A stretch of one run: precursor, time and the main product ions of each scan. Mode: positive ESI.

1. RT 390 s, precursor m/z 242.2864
242.288;9999
226.123;1396
209.075;1006
184.073;1061
183.068;754
173.104;1006
145.048;643
136.063;559
134.076;866
122.083;586
91.052;950
84.051;754
79.055;726

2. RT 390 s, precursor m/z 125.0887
125.087;4474
108.058;931
107.062;931
107.036;691
97.039;1141
84.063;1081
83.063;9999
82.057;961

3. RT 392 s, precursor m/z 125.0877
125.092;5770
121.955;1278
108.067;1101
107.063;2643
84.053;2511
83.064;9999
81.061;1278

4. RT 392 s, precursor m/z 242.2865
242.289;9999
200.098;877
198.084;965
190.132;877
187.111;643
177.096;1462
169.182;1316
169.047;643
162.132;380
156.074;614
141.049;906
131.031;789
129.051;2544
119.063;848
113.022;2076

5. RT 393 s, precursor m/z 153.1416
153.142;9999
137.096;587
136.090;704
124.082;724
117.071;783
111.055;1467
110.074;646
109.077;509
98.087;626
96.085;1448
94.066;646
84.085;743
84.049;509
83.063;1742

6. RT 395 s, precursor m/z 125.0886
107.059;1677
84.062;958
83.064;9999

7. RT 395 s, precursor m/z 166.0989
148.079;697
132.076;1202
125.090;1322
124.091;9999
106.049;1009
105.989;433
83.066;2403

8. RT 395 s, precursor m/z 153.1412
153.140;9999
125.108;685
124.095;548
114.094;333
112.102;568
110.073;646
109.077;587
98.085;372
93.073;489
91.058;665
83.052;1311

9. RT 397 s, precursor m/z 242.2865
242.285;9999
189.121;714
146.084;893
145.044;1190
130.051;1339
113.018;1755
111.068;1250
111.042;1369
95.006;1697

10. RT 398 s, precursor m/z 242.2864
242.286;9999
226.223;826
214.103;484
201.114;769
197.089;883
145.044;1083
129.048;854
111.040;854

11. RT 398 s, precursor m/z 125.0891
125.091;8380
107.061;3471
99.093;1389
84.059;2592
84.051;1898
83.063;9999
81.051;2037
80.049;1574

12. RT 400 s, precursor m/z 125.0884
125.087;6477
123.055;776
108.046;627
107.060;687
97.080;865
84.059;2896
83.062;9999

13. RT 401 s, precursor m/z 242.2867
242.288;9999
226.210;1106
225.139;1337
223.161;876
216.130;1244
195.177;1797
187.100;1474
180.138;1337
163.124;1152
157.092;1797
145.105;1567
145.041;876
129.049;3733
127.029;1152
113.077;553
113.020;2442
111.044;1337
93.068;1060

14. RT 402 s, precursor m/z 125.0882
125.088;9999
84.059;2778
84.046;1333
83.062;8887
79.039;2000

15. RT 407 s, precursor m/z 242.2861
242.289;9999
224.234;1330
212.096;912
200.120;989
199.100;1103
174.078;1027
172.096;1559
159.093;1064
150.884;456
146.075;1673
129.049;1141
113.020;989
106.049;837
104.017;875

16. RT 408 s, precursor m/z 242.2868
242.290;9999
225.111;1977
207.133;1445
188.071;1027
182.077;1863
168.058;1255
129.076;456
129.053;950
123.047;875
113.017;2357
95.006;1825

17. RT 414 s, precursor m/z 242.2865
242.287;9999
226.127;909
207.138;586
201.133;997
197.077;879
148.054;850
147.097;645
145.108;616
137.061;792
131.045;616
130.087;879
129.049;821
113.021;879
111.040;1877
95.085;352

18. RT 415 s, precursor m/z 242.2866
242.287;9999
185.008;442
153.034;404
146.019;731
131.030;1250
129.048;1384
124.076;538
121.078;442
120.078;519
113.022;1000
81.076;961

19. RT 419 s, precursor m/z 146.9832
134.055;1107
133.061;1006
125.892;470
123.968;9999
119.072;872
91.054;470
80.051;1577

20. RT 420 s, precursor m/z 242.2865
242.285;9999
221.097;822
207.131;630
185.095;931
179.109;521
168.060;521
148.060;603
145.047;521
135.029;657
131.029;685
130.079;876
129.053;1369
122.068;1178
97.068;959
83.090;630

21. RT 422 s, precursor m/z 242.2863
242.288;9999
226.168;1141
169.195;1644
168.056;772
168.031;1208
135.120;1174
134.074;806
129.053;3222
128.064;939
124.068;1208
121.072;1544
113.017;839

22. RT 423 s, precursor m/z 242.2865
242.286;9999
223.165;1111
207.130;572
193.113;1145
186.187;1212
186.124;875
186.084;1279
185.069;976
177.109;1077
173.107;539
169.066;1044
168.060;1279
163.114;909
160.116;875
160.092;875
133.027;2221
131.026;909
129.051;5288
127.036;875

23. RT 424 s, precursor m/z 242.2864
242.288;9999
199.116;792
183.023;668
113.019;1559
85.101;817

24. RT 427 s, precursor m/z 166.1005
137.090;1279
136.063;1356
133.074;853
126.080;1550
125.076;1202
124.090;9999
124.041;1318
107.061;504
83.062;1085

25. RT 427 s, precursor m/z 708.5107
708.511;1194
691.000;688
664.461;2429
663.446;1882
609.403;899
608.406;1418
607.396;5253
552.343;899
551.333;5156
497.283;590
496.267;2163
495.269;9999
440.210;2401
439.207;9594
384.143;1039
383.141;6542
363.178;745
328.083;2514
327.080;8495
307.107;899
251.050;1474
184.074;2176
155.013;857
147.120;2120
129.076;604
95.088;604
91.056;1152
81.039;604

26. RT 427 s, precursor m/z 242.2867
242.286;9999
197.113;608
173.140;1005
148.041;952
146.045;873
145.050;1507
131.029;793
129.050;2805
113.017;1587
99.104;1005
85.104;820
83.089;793
83.063;741

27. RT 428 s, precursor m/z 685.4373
685.435;9999
683.443;401
665.452;496
664.449;277
552.335;296
496.282;449
477.316;353
440.211;925
439.220;277
383.147;534
329.082;305
328.089;449
327.079;1050
254.996;458
249.141;277
184.077;868
165.093;515
151.111;305
141.020;401
131.088;296
125.000;372
119.089;334
117.000;534
110.109;363
109.101;296
103.058;267
96.093;429
86.100;744

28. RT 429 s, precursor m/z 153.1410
153.140;9999
125.108;1138
123.084;529
111.102;465
98.084;465
95.090;465
83.065;369
79.054;497

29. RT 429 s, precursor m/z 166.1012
166.099;1947
148.088;914
147.093;1239
138.117;914
126.096;914
125.080;619
124.088;9999
121.077;1180
108.046;1003
107.059;1387
94.035;856
84.047;737
83.062;826
82.067;914

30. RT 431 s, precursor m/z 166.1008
150.063;737
148.090;781
137.077;629
131.060;434
125.088;759
124.089;9999
123.984;825
123.084;434
121.074;911
109.086;673
109.068;629
96.057;673
83.062;1258

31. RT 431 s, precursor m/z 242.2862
242.287;9999
199.105;677
197.116;677
187.127;677
172.089;806
170.079;1355
148.078;1322
131.045;936
130.069;774
129.051;2934
116.060;677
115.015;1000
113.019;1677
111.082;1000
101.063;1581
95.090;936
95.017;968
82.076;1032

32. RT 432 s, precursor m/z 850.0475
850.041;1592
809.002;2234
807.999;9999
807.926;547
791.145;594
675.980;2129
655.981;652
583.973;1669
563.948;776
543.965;1045
521.010;537
451.954;556
411.944;594
319.939;738
248.919;1036
245.934;1803
243.939;508
184.076;4045
182.969;527
173.995;911
131.038;748
125.003;575
107.087;853
95.088;575
95.011;652
93.073;518
87.047;1276
86.099;1371

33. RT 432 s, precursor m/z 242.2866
242.287;9999
211.058;896
196.138;1290
187.124;932
157.106;896
151.027;538
147.022;1398
142.054;968
139.076;1255
139.027;1290
129.047;1075
105.962;645
85.102;788
79.054;1039
79.030;788

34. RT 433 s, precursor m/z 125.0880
125.085;6575
108.065;926
107.067;995
105.046;463
98.065;602
86.063;926
84.048;3542
83.062;9999
82.070;1505
80.053;810

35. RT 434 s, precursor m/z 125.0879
125.090;7711
108.082;1006
108.064;1006
107.067;1034
84.062;1090
83.062;9999
80.054;559
79.057;642

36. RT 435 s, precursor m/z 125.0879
123.058;468
109.072;637
108.077;468
107.064;3035
98.976;768
97.085;393
96.049;655
85.062;618
84.047;1985
83.063;9999

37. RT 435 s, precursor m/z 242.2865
242.288;9999
223.164;617
155.060;969
113.019;793

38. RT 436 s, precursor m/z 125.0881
125.087;6247
110.059;326
110.043;724
109.055;489
107.065;2246
107.043;942
98.073;887
84.082;923
84.058;1937
83.063;9999
81.075;598

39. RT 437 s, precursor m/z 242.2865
242.288;9999
201.138;1078
200.094;915
199.125;1111
162.088;719
161.089;621
132.082;948
130.031;1045
129.050;817
128.030;817
123.059;1045
113.018;1013
111.036;588
105.070;1111
89.041;1274

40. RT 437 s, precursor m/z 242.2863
242.287;9999
186.064;1071
183.094;1036
167.078;857
159.090;893
149.137;1071
144.058;1500
141.168;1036
141.080;928
132.074;1107
129.049;1465
128.064;1071
121.080;1142
119.062;1178
98.990;1178
93.070;714
77.008;1178

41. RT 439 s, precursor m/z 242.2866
242.288;9999
225.143;878
189.094;991
180.101;1077
175.106;1161
163.101;538
160.090;623
136.093;821
132.030;1445
130.047;1077
129.049;1048
121.112;340
121.061;1274
119.031;595
113.015;850
97.067;737
92.052;737
85.104;935

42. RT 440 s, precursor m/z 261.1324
261.134;9999
246.111;1561
242.170;1393
228.177;928
171.082;2025
160.081;1139
133.075;1182
125.073;1393
123.081;1139
112.856;506
111.071;1097
107.065;1477

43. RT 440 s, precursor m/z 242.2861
242.289;9999
223.168;745
215.117;1216
199.223;397
160.129;595
146.072;298
145.047;943
131.029;670
130.049;745
129.048;1415
117.058;868
115.057;992
83.090;670

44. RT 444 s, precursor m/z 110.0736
110.074;9999
108.068;1359
88.220;534
88.165;2379

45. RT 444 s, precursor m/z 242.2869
242.287;9999
207.134;911
199.224;756
184.085;555
174.105;467
171.068;733
168.055;578
148.088;578
135.122;867
130.048;489
129.050;1222
123.068;444
119.063;800
97.064;666
90.047;933

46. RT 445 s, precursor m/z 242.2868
242.284;9999
225.161;716
187.056;777
168.060;429
163.092;736
147.081;470
146.069;675
145.044;859
131.029;532
129.051;1575
112.040;511
111.039;695

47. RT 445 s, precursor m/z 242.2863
242.287;9999
217.124;791
214.131;835
212.108;791
201.073;769
186.087;373
173.107;571
145.041;637
129.050;681
125.109;483
95.011;659
77.008;725

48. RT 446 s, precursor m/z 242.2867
242.286;9999
240.225;475
238.772;701
227.120;792
226.226;905
223.167;498
168.064;679
162.070;633
147.024;679
145.040;792
137.056;701
132.048;792
129.050;4184
119.093;656
113.019;543
93.060;679
85.073;633

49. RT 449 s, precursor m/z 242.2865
242.287;9999
225.142;861
200.201;684
182.086;886
173.107;456
155.061;608
129.049;2228
120.080;481
114.964;911
105.048;582
95.016;962
94.115;734

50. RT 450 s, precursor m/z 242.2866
242.285;9999
225.143;684
223.164;618
187.099;706
182.114;839
175.090;530
133.065;729
133.024;751
132.085;353
129.047;817
113.018;1545
108.042;773
85.102;574

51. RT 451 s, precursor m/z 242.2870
242.289;9999
227.070;602
223.161;796
210.085;473
182.093;752
145.050;688
131.028;688
129.049;1053
124.077;409
115.965;710
113.019;602
111.092;666
88.081;752
85.103;495

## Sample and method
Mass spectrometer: maXis
Study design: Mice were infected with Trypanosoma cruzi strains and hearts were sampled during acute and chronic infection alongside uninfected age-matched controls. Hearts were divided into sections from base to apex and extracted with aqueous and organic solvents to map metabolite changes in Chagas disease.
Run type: blank
Data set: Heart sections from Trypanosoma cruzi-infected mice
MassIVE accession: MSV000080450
